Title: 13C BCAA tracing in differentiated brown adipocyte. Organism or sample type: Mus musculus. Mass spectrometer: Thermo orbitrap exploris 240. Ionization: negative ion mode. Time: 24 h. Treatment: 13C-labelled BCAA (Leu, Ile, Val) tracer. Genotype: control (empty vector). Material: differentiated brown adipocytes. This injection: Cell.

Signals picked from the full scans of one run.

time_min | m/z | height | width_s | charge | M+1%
5.63 | 536.9966 | 1.1e5 | 5 | - | -
5.64 | 364.0914 | 6.1e5 | 5 | 1 | 10
5.64 | 286.9781 | 5.2e5 | 3 | - | -
5.64 | 119.0350 | 4.6e5 | 33 | - | -
5.64 | 244.0674 | 2.9e5 | 4 | - | -
5.64 | 297.9727 | 1.6e5 | 4 | - | -
5.64 | 377.0993 | 1.1e5 | 5 | - | -
5.64 | 163.0401 | 1.1e5 | 4 | - | -
5.64 | 403.0489 | 1.0e5 | 3 | - | -
5.64 | 342.0972 | 9.1e4 | 3 | 1 | 33
5.64 | 328.1251 | 8.1e4 | 3 | - | -
5.66 | 120.0852 | 9.9e5 | 4 | 1 | 16
5.66 | 323.0669 | 9.1e5 | 3 | - | -
5.66 | 497.2042 | 8.1e5 | 3 | - | -
5.66 | 327.0634 | 6.6e5 | 3 | - | -
5.66 | 134.0473 | 6.1e5 | 17 | - | -
5.66 | 383.1222 | 5.5e5 | 3 | - | -
5.66 | 352.1064 | 4.0e5 | 3 | - | -
5.66 | 260.0711 | 3.6e5 | 4 | - | -
5.66 | 217.0830 | 3.5e5 | 4 | 1 | 20
5.66 | 116.0354 | 3.4e5 | 4 | - | -
5.66 | 203.0915 | 2.7e5 | 4 | - | -
5.66 | 117.0194 | 2.6e5 | 3 | - | -
5.66 | 117.0751 | 2.6e5 | 4 | - | -
5.66 | 74.0247 | 2.5e5 | 7 | - | -
5.66 | 296.0479 | 2.1e5 | 3 | - | -
5.66 | 343.0367 | 1.8e5 | 3 | - | -
5.66 | 399.0961 | 1.6e5 | 3 | - | -
5.66 | 338.0561 | 1.6e5 | 5 | - | -
5.66 | 354.1036 | 1.6e5 | 3 | - | -
5.66 | 386.1300 | 1.6e5 | 3 | - | -
5.66 | 225.0153 | 1.4e5 | 3 | - | -
5.66 | 182.0319 | 1.3e5 | 10 | - | -
5.66 | 326.1096 | 1.2e5 | 4 | - | -
5.66 | 123.0927 | 1.2e5 | 4 | - | -
5.66 | 360.1296 | 1.2e5 | 3 | - | -
5.66 | 225.0517 | 1.0e5 | 3 | - | -
5.66 | 238.0253 | 9.4e4 | 3 | - | -
5.66 | 210.9996 | 9.2e4 | 5 | - | -
5.66 | 133.0143 | 8.2e4 | 10 | - | -
5.66 | 119.0818 | 8.0e4 | 4 | - | -
5.66 | 164.0353 | 8.0e4 | 4 | - | -
5.66 | 224.9589 | 7.8e4 | 5 | - | -
5.67 | 379.1256 | 8.1e5 | 3 | - | -
5.67 | 262.0698 | 5.9e5 | 5 | 1 | 11
5.67 | 196.0615 | 5.5e5 | 3 | - | -
5.67 | 316.1304 | 4.4e5 | 3 | - | -
5.67 | 261.0478 | 2.7e5 | 4 | - | -
5.67 | 265.0443 | 2.6e5 | 3 | - | -
5.67 | 195.0775 | 2.3e5 | 3 | - | -
5.67 | 149.0455 | 1.8e5 | 7 | - | -
5.67 | 376.1510 | 1.7e5 | 3 | - | -
5.67 | 279.0778 | 1.5e5 | 5 | - | -
5.67 | 245.0779 | 1.4e5 | 7 | - | -
5.67 | 153.0670 | 1.3e5 | 6 | - | -
5.67 | 278.0437 | 1.2e5 | 5 | - | -
5.67 | 437.1234 | 1.2e5 | 4 | - | -
5.67 | 263.1002 | 1.2e5 | 5 | - | -
5.67 | 344.0723 | 1.0e5 | 6 | - | -
5.67 | 308.0988 | 7.8e4 | 3 | - | -
5.69 | 119.0261 | 4.6e5 | 3 | - | -
5.69 | 193.0717 | 2.3e5 | 5 | - | -
5.69 | 213.0130 | 8.6e4 | 5 | - | -
5.70 | 289.0613 | 7.2e5 | 5 | 1 | 17
5.70 | 259.1201 | 3.5e5 | 4 | 1 | 13
5.70 | 414.0757 | 1.7e5 | 5 | - | -
5.70 | 303.1101 | 9.3e4 | 5 | - | -
5.70 | 325.0381 | 8.9e4 | 6 | - | -
5.70 | 375.1140 | 7.6e4 | 4 | - | -
5.71 | 302.0730 | 8.1e5 | 16 | 1 | 9
5.71 | 352.0564 | 3.1e5 | 5 | 1 | 18
5.71 | 197.0429 | 2.0e5 | 17 | - | -
5.71 | 371.0638 | 1.0e5 | 4 | - | -
5.73 | 224.0677 | 7.1e5 | 5 | 1 | 17
5.73 | 102.0197 | 2.0e5 | 6 | - | -
5.73 | 118.0227 | 2.0e5 | 10 | - | -
5.73 | 295.0573 | 1.3e5 | 3 | - | -
5.73 | 116.9286 | 1.1e5 | 17 | - | -
5.74 | 119.0261 | 9.6e5 | 5 | 1 | 6
5.74 | 73.0295 | 6.8e5 | 12 | 1 | 8
5.74 | 201.0255 | 6.6e5 | 19 | - | -
5.74 | 242.0519 | 4.9e5 | 9 | 1 | 7
5.75 | 215.0328 | 6.6e5 | 4 | 1 | 7
5.75 | 301.0567 | 6.2e5 | 5 | 1 | 13
5.75 | 181.0288 | 4.3e5 | 4 | - | -
5.75 | 275.0541 | 3.1e5 | 9 | - | -
5.75 | 288.0618 | 2.2e5 | 12 | - | -
5.75 | 194.9059 | 1.3e5 | 12 | - | -
5.77 | 235.9536 | 2.1e5 | 12 | - | -
5.77 | 208.9346 | 1.2e5 | 4 | - | -
5.77 | 277.0511 | 1.2e5 | 12 | - | -
5.77 | 119.9470 | 1.0e5 | 9 | - | -
5.77 | 244.9796 | 9.6e4 | 6 | - | -
5.78 | 114.0560 | 5.5e5 | 3 | - | -
5.78 | 283.0288 | 1.1e5 | 12 | - | -
5.80 | 171.0663 | 3.4e5 | 5 | 1 | 8
5.80 | 111.0200 | 3.3e5 | 4 | 1 | 8
5.80 | 282.0944 | 1.0e5 | 4 | - | -
5.81 | 155.0018 | 6.6e5 | 3 | - | -
5.81 | 315.0809 | 3.2e5 | 14 | - | -
